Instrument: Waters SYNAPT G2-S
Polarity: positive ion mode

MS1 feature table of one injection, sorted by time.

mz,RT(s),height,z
371.166,306,7.3e2,-
306.097,306,6.4e2,-
181.085,306,5.5e2,-
191.940,306,4.7e2,-
214.917,306,3.4e2,-
453.171,306,2.8e2,-
409.181,310,9.9e2,-
112.956,310,6.7e2,-
226.150,310,6.6e2,-
236.938,310,6.3e2,-
218.928,310,5.5e2,-
101.940,310,4.4e2,-
287.095,310,4.3e2,-
265.180,310,4.0e2,-
136.931,310,3.7e2,-
191.143,313,1.1e3,-
383.131,313,8.4e2,-
167.056,313,2.8e2,-
222.958,313,2.5e2,-
321.132,313,2.2e2,-
316.210,318,9.5e2,-
303.169,318,9.1e2,-
217.159,318,7.9e2,-
170.096,318,7.8e2,-
268.909,318,7.2e2,-
192.949,318,6.2e2,-
117.935,318,6.1e2,-
208.943,318,5.7e2,-
237.933,318,5.7e2,-
344.150,318,5.5e2,-
226.965,318,2.4e2,-
239.059,321,1.1e3,-
209.938,321,8.7e2,-
114.971,321,7.6e2,-
181.072,321,6.6e2,-
237.221,321,5.9e2,-
331.208,321,5.2e2,-
116.951,321,4.2e2,-
245.893,321,3.9e2,-
167.916,321,3.7e2,-
301.140,321,2.6e2,-
123.056,321,2.5e2,-
123.117,321,2.1e2,-
141.959,326,1.1e3,-
149.023,326,5.4e2,-
177.091,326,3.3e2,-
197.129,326,2.0e2,-
131.951,329,6.2e2,-
201.956,329,4.2e2,-
116.975,329,4.0e2,-
131.962,329,3.0e2,-
177.967,329,2.9e2,-
130.978,329,2.9e2,-
113.940,329,2.7e2,-
151.922,334,6.0e2,-
239.164,334,3.9e2,-
124.955,334,3.8e2,-
189.127,334,3.7e2,-
169.101,334,1.8e2,-
181.933,338,6.3e2,-
167.918,338,4.4e2,-
125.987,341,9.8e2,-
195.137,341,7.9e2,-
344.242,341,6.7e2,-
203.142,341,6.1e2,-
121.102,346,1.1e3,-
117.070,346,9.4e2,-
115.055,346,7.9e2,-
451.192,346,6.5e2,-
199.180,346,5.1e2,-
339.178,346,4.9e2,-
321.167,346,3.2e2,-
149.060,349,9.2e2,-
360.183,349,8.9e2,-
107.086,349,7.7e2,-
179.069,349,7.6e2,-
171.149,349,7.5e2,-
299.160,349,7.1e2,-
177.127,349,6.1e2,-
219.174,349,4.6e2,-
175.112,354,1.1e3,-
193.122,354,1.0e3,-
119.086,354,9.7e2,-
133.101,354,9.3e2,-
269.190,354,8.9e2,-
413.265,354,8.6e2,-
217.104,354,8.6e2,-
211.131,354,7.5e2,-
161.095,354,7.0e2,-
307.151,354,6.6e2,-
301.074,354,6.5e2,-
245.115,354,6.5e2,-
161.132,354,5.6e2,-
185.132,354,5.2e2,-
147.080,354,4.9e2,-
223.095,358,8.6e2,-
333.129,363,7.1e2,-
209.048,366,8.5e2,-
217.032,366,5.9e2,-
115.009,378,1.1e3,-
